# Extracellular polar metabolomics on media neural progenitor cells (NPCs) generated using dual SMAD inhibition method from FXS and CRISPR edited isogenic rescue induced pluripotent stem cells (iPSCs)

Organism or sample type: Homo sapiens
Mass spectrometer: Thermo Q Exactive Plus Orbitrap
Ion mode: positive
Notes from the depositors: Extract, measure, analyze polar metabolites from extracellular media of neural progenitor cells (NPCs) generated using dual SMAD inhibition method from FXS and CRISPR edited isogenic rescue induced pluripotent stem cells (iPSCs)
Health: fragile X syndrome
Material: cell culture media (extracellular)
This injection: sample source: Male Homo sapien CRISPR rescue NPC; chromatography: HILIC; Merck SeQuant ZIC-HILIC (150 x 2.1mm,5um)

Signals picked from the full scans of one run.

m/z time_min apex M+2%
223.165 7.18 2.2e5 -
249.108 7.18 2.0e5 -
160.181 7.18 1.1e5 -
432.280 7.18 9.6e4 -
137.107 7.18 9.2e4 -
106.099 7.18 8.8e4 -
133.134 7.18 8.0e4 -
189.113 7.18 7.7e4 -
452.880 7.18 7.3e4 -
339.264 7.18 6.5e4 -
304.299 7.18 5.6e4 -
236.035 7.18 5.1e4 -
178.133 7.20 2.3e5 -
118.091 7.20 1.9e5 -
156.113 7.20 1.7e5 -
167.118 7.20 1.6e5 -
146.137 7.20 1.0e5 -
119.060 7.20 1.0e5 -
176.128 7.20 9.9e4 -
314.084 7.20 7.5e4 -
114.128 7.20 6.8e4 -
277.105 7.20 5.8e4 -
141.051 7.23 2.0e5 -
153.122 7.23 7.8e4 -
207.017 7.23 7.5e4 -
116.107 7.25 3.3e5 -
274.092 7.25 1.9e5 -
416.373 7.25 1.4e5 -
112.112 7.25 1.1e5 -
114.078 7.25 8.6e4 -
169.133 7.25 8.3e4 -
94.045 7.25 8.1e4 -
220.133 7.25 7.7e4 -
150.112 7.25 7.6e4 -
89.071 7.25 7.5e4 -
188.035 7.28 1.7e5 -
177.160 7.28 8.6e4 -
163.098 7.28 8.3e4 -
214.126 7.28 6.9e4 -
284.196 7.30 2.0e5 -
149.027 7.30 2.0e5 -
428.275 7.30 1.8e5 -
147.022 7.30 1.6e5 -
124.897 7.30 1.0e5 -
87.056 7.30 6.0e4 -
340.099 7.32 2.3e5 -
105.111 7.32 1.6e5 -
278.247 7.32 6.7e4 -
520.332 7.32 4.5e4 -
247.129 7.35 2.1e5 -
118.082 7.35 1.6e5 -
174.103 7.35 6.0e4 -
124.052 7.35 4.8e4 -
194.085 7.37 3.8e5 -
182.033 7.37 1.8e5 -
449.312 7.37 1.0e5 -
126.895 7.37 9.9e4 -
117.066 7.37 7.5e4 -
200.092 7.37 7.3e4 -
161.096 7.37 6.3e4 -
82.066 7.37 5.2e4 -
181.061 7.40 2.0e5 -
212.083 7.40 1.9e5 -
284.163 7.40 1.7e5 -
118.082 7.40 1.4e5 -
152.056 7.40 1.0e5 -
91.095 7.40 6.8e4 -
177.095 7.40 5.8e4 -
180.129 7.40 5.1e4 -
198.080 7.42 2.5e5 -
150.077 7.42 2.0e5 -
128.143 7.42 1.2e5 -
284.133 7.42 9.3e4 -
179.037 7.42 9.2e4 -
276.144 7.42 8.9e4 -
360.179 7.42 8.2e4 -
225.123 7.42 7.6e4 -
223.074 7.42 7.3e4 -
72.045 7.42 7.2e4 -
234.134 7.42 5.8e4 -
126.077 7.42 5.8e4 -
201.160 7.42 5.3e4 -
178.114 7.42 5.0e4 -
168.077 7.44 3.3e5 -
205.068 7.44 3.0e5 -
214.098 7.44 2.6e5 -
288.101 7.44 1.3e5 -
262.128 7.44 1.3e5 -
297.111 7.44 8.3e4 -
270.148 7.44 6.8e4 -
136.097 7.44 6.3e4 -
241.032 7.44 5.3e4 -
297.159 7.47 1.2e5 -
196.107 7.47 4.8e4 -
177.066 7.47 4.7e4 -
83.050 7.49 7.9e4 -
304.086 7.49 7.9e4 -
213.094 7.51 1.7e5 -
165.076 7.51 1.1e5 -
287.060 7.51 5.4e4 -
178.086 7.51 4.4e4 -
183.086 7.54 1.3e5 -
147.065 7.54 8.2e4 -
195.076 7.54 5.1e4 -
101.060 7.54 4.4e4 -
156.984 7.56 3.9e5 -
91.055 7.56 3.1e5 -
127.050 7.56 1.2e5 -
212.109 7.56 9.9e4 -
115.957 7.56 5.5e4 -
196.133 7.56 5.2e4 -
450.047 7.59 2.2e5 -
129.055 7.59 1.1e5 -
607.059 7.59 9.5e4 -
174.994 7.59 5.5e4 -
550.062 7.59 5.1e4 -
103.123 7.59 4.8e4 -
206.067 7.59 4.4e4 -
709.072 7.61 5.0e5 -
287.043 7.61 3.4e5 -
283.049 7.61 3.2e5 -
393.050 7.61 3.1e5 -
503.050 7.61 2.6e5 -
719.057 7.61 2.1e5 -
707.074 7.61 1.4e5 -
605.062 7.61 1.1e5 -
196.007 7.61 8.9e4 -
505.047 7.61 8.7e4 -
660.063 7.61 7.1e4 -
232.043 7.61 6.2e4 -
452.044 7.61 6.2e4 -
553.058 7.61 6.0e4 -
230.046 7.61 6.0e4 -
656.069 7.61 5.7e4 -
121.065 7.61 5.3e4 -
336.052 7.63 5.3e5 -
285.046 7.63 5.1e5 -
717.060 7.63 4.7e5 -
342.044 7.63 4.1e5 -
391.053 7.63 3.3e5 -
442.059 7.63 2.6e5 -
495.062 7.63 2.3e5 -
181.037 7.63 2.1e5 -
395.047 7.63 1.9e5 -
347.093 7.63 1.8e5 -
389.056 7.63 1.6e5 -
289.040 7.63 1.0e5 -
552.059 7.63 1.0e5 -
344.041 7.63 9.4e4 -
721.054 7.63 8.4e4 -
609.056 7.63 8.4e4 -
603.065 7.63 7.4e4 -
658.065 7.63 7.3e4 -
241.129 7.63 6.8e4 -
99.044 7.63 5.1e4 -
79.229 7.63 4.9e4 -
79.007 7.63 4.0e4 -
198.010 7.66 2.5e5 -
152.983 7.66 1.2e5 -
554.056 7.66 9.8e4 -
299.018 7.66 7.7e4 -
302.070 7.68 3.9e5 -
137.046 7.68 3.6e5 -
158.981 7.68 1.2e5 -
194.010 7.68 1.1e5 -
308.091 7.68 5.4e4 -
81.034 7.68 5.4e4 -
140.034 7.68 5.2e4 -
239.139 7.71 4.1e5 -
386.146 7.71 1.6e5 -
264.107 7.71 1.2e5 -
200.007 7.71 1.2e5 -
154.050 7.71 1.1e5 -
247.140 7.71 9.6e4 -
172.060 7.71 8.7e4 -
225.086 7.71 7.0e4 -
313.175 7.71 6.5e4 -
157.061 7.71 5.5e4 -
141.006 7.73 1.4e5 -
161.092 7.73 1.3e5 -
190.126 7.73 1.2e5 -
164.092 7.73 1.1e5 -
268.089 7.73 8.6e4 -
205.068 7.75 4.3e5 -
307.026 7.75 3.0e5 -
190.107 7.75 2.7e5 -
204.086 7.75 2.4e5 -
191.081 7.75 1.3e5 -
206.102 7.75 9.4e4 -
234.097 7.75 9.3e4 -
122.077 7.75 7.7e4 -
76.040 7.75 7.6e4 -
198.112 7.75 7.2e4 -
114.128 7.78 5.2e5 -
249.144 7.78 1.7e5 -
212.212 7.78 1.4e5 -
316.153 7.78 1.4e5 -
253.147 7.78 1.3e5 -
180.102 7.78 1.1e5 -
284.196 7.78 1.1e5 -
